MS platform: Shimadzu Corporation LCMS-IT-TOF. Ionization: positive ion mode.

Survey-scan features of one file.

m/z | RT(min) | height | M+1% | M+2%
89.504 | 24.87 | 8.4e6 | - | -
90.004 | 24.87 | 7.1e5 | - | -
89.004 | 24.87 | 4.6e5 | - | -
110.278 | 24.89 | 1.1e6 | - | -
116.521 | 24.89 | 4.4e5 | - | -
82.982 | 24.89 | 3.3e5 | - | -
131.030 | 24.89 | 3.2e5 | - | -
89.722 | 24.89 | 2.4e5 | - | -
109.019 | 24.90 | 3.1e6 | - | -
99.006 | 24.90 | 2.2e6 | - | -
88.505 | 24.92 | 8.0e5 | - | -
110.404 | 24.92 | 7.2e5 | - | -
68.993 | 24.94 | 2.5e5 | - | -
118.523 | 24.95 | 5.0e5 | - | -
119.521 | 24.97 | 7.8e6 | - | -
120.021 | 24.97 | 9.3e5 | - | -
137.035 | 24.97 | 5.3e5 | - | -
154.990 | 25.00 | 1.7e6 | - | -
180.997 | 25.00 | 2.8e5 | - | -
169.976 | 25.02 | 4.5e5 | - | -
84.058 | 25.05 | 4.7e5 | - | -
105.038 | 25.09 | 3.6e5 | - | -
119.022 | 25.09 | 2.8e5 | - | -
102.060 | 25.10 | 3.4e6 | - | -
110.257 | 25.14 | 4.6e5 | - | -
110.211 | 25.14 | 3.6e5 | - | -
123.051 | 25.17 | 7.3e5 | - | -
143.037 | 25.17 | 2.4e5 | - | -
171.990 | 25.19 | 4.5e5 | - | -
138.998 | 25.20 | 2.4e5 | - | -
61.037 | 25.25 | 8.7e5 | - | -
114.063 | 25.25 | 4.4e5 | - | -
121.039 | 25.27 | 8.6e5 | - | -
171.992 | 25.32 | 3.7e5 | - | -
145.044 | 25.34 | 3.0e5 | - | -
112.020 | 25.40 | 5.7e5 | - | -
122.067 | 25.47 | 4.0e5 | - | -
167.013 | 25.50 | 2.3e5 | - | -
105.037 | 25.52 | 2.8e5 | - | -
100.522 | 25.52 | 2.7e5 | - | -
143.041 | 25.55 | 2.4e5 | - | -
112.024 | 25.60 | 3.4e5 | - | -
102.531 | 25.77 | 2.4e5 | - | -
112.030 | 25.79 | 2.4e5 | - | -
180.065 | 25.80 | 3.0e5 | - | -
129.054 | 25.89 | 5.4e5 | - | -
145.047 | 25.90 | 2.9e5 | - | -
161.079 | 25.92 | 2.8e5 | - | -
127.037 | 25.92 | 2.7e5 | - | -
121.323 | 26.15 | 2.5e5 | - | -
83.021 | 26.17 | 4.1e5 | - | -
145.050 | 26.27 | 2.5e5 | - | -
143.048 | 26.37 | 2.3e5 | - | -
115.071 | 26.47 | 2.3e5 | - | -
83.019 | 26.49 | 4.7e5 | - | -
163.130 | 26.49 | 2.4e5 | - | -
159.968 | 26.64 | 3.9e5 | - | -
143.053 | 26.65 | 3.0e5 | - | -
120.979 | 26.72 | 4.7e5 | - | -
163.131 | 26.90 | 2.2e5 | - | -
143.049 | 26.94 | 2.7e5 | - | -
120.982 | 26.95 | 5.5e5 | - | -
161.081 | 27.09 | 2.9e5 | - | -
147.061 | 27.09 | 2.5e5 | - | -
143.049 | 27.19 | 2.8e5 | - | -
184.983 | 27.34 | 2.4e5 | - | -
120.982 | 27.37 | 5.0e5 | - | -
129.054 | 27.39 | 3.4e5 | - | -
149.024 | 27.39 | 2.8e5 | - | -
159.967 | 27.40 | 3.5e5 | - | -
163.003 | 27.47 | 2.5e5 | - | -
143.055 | 27.50 | 2.3e5 | - | -
120.976 | 27.55 | 5.0e5 | - | -
158.024 | 27.60 | 2.4e5 | - | -
141.958 | 27.65 | 2.5e5 | - | -
143.995 | 27.69 | 2.3e5 | - | -
180.065 | 27.70 | 2.4e5 | - | -
120.980 | 27.74 | 5.2e5 | - | -
149.022 | 27.74 | 3.1e5 | - | -
147.062 | 27.84 | 2.6e5 | - | -
149.024 | 27.85 | 2.7e5 | - | -
114.066 | 27.89 | 3.6e5 | - | -
143.998 | 27.94 | 2.3e5 | - | -
163.131 | 27.99 | 2.4e5 | - | -
158.024 | 28.04 | 2.5e5 | - | -
161.077 | 28.15 | 2.3e5 | - | -
147.064 | 28.35 | 2.6e5 | - | -
151.033 | 28.44 | 2.3e5 | - | -
